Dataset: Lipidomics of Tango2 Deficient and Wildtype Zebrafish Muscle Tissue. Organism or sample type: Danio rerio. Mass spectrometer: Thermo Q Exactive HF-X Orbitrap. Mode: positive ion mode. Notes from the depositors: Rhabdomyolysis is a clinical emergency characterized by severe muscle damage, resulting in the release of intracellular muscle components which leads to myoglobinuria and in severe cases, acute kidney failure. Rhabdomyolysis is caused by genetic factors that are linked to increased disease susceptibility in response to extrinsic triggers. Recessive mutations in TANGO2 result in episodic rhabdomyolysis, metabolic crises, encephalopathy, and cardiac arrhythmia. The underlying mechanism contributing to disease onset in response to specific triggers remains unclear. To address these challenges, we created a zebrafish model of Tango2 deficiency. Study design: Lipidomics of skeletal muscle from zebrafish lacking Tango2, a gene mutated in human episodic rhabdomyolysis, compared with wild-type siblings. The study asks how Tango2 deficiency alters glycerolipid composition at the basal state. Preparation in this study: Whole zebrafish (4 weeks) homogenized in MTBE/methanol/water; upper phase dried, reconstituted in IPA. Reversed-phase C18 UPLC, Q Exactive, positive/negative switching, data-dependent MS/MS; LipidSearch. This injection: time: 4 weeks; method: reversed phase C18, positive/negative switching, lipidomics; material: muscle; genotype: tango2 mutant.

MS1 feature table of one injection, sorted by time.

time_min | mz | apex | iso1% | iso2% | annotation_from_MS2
8.95 | 754.5385 | 2.7e9 | 47 | 13 |
8.95 | 1534.0869 | 1.4e8 | 104 | 52 |
8.97 | 838.5387 | 3.4e8 | 56 | 16 |
8.97 | 697.5194 | 1.3e8 | 52 | 16 |
8.97 | 623.5036 | 1.0e8 | 47 | - |
8.99 | 860.5805 | 2.5e8 | 52 | 19 |
8.99 | 649.5193 | 1.9e8 | 49 | 11 |
8.99 | 810.5636 | 1.1e8 | 52 | 16 |
9.02 | 906.6013 | 7.6e8 | 59 | 19 |
9.02 | 768.5543 | 6.9e8 | 47 | 13 |
9.02 | 776.5592 | 1.5e8 | 51 | 10 | C45H78NO7P [M+H]+
9.02 | 704.5227 | 1.1e8 | 45 | 12 | C38H74NO8P [M+H]+
9.04 | 820.5852 | 6.9e8 | 54 | 15 | C47H83NO8P+
9.06 | 880.5856 | 1.6e9 | 58 | 21 |
9.06 | 804.5543 | 7.1e8 | 52 | - | PC 38:7, C46H78NO8P [M+H]+
9.12 | 856.5857 | 2.0e9 | 56 | 17 | C50H83NO8P+
9.12 | 730.5385 | 1.1e9 | 45 | 12 | C40H77NO8P+
9.12 | 836.5802 | 2.5e8 | 54 | 15 |
9.14 | 792.5541 | 2.0e9 | 50 | 16 | C45H79NO8P+
9.14 | 788.5232 | 8.5e8 | 51 | 15 |
9.14 | 647.5037 | 3.9e8 | 50 | - |
9.18 | 756.5543 | 1.7e9 | - | - |
9.18 | 832.5852 | 1.0e9 | 51 | 16 |
9.18 | 818.5699 | 8.8e8 | 53 | - | C45H82NNaO8P+
9.18 | 758.5608 | 2.0e8 | 20 | - |
9.21 | 599.5039 | 1.1e8 | 42 | - |
9.21 | 824.5800 | 1.1e8 | 47 | 16 | C46H83NO9P+
9.21 | 1598.1202 | 9.4e7 | 102 | 61 |
9.21 | 796.5845 | 9.3e7 | 53 | 8 | C45H83NO8P+
9.23 | 874.5963 | 7.7e8 | 55 | 17 |
9.23 | 1536.1027 | 2.0e8 | 94 | - |
9.23 | 864.5541 | 1.1e8 | 56 | 19 |
9.25 | 764.5593 | 4.0e8 | 47 | 14 | PC O-36:6, C44H78NO7P [M+H]+
9.25 | 790.5748 | 4.0e8 | 52 | - | PC O-38:7, C46H80NO7P [M+H]+
9.25 | 625.5193 | 2.1e8 | 48 | 12 | C41H70O5 [M+H-H2O]+
9.25 | 1570.1246 | 1.1e8 | 100 | - |
9.27 | 780.5545 | 8.2e9 | 49 | - | C44H78NO8P [M+H]+
9.27 | 1560.1026 | 1.0e9 | 99 | 56 |
9.27 | 1548.1040 | 1.0e8 | 93 | - |
9.27 | 1544.1079 | 9.1e7 | 107 | 72 |
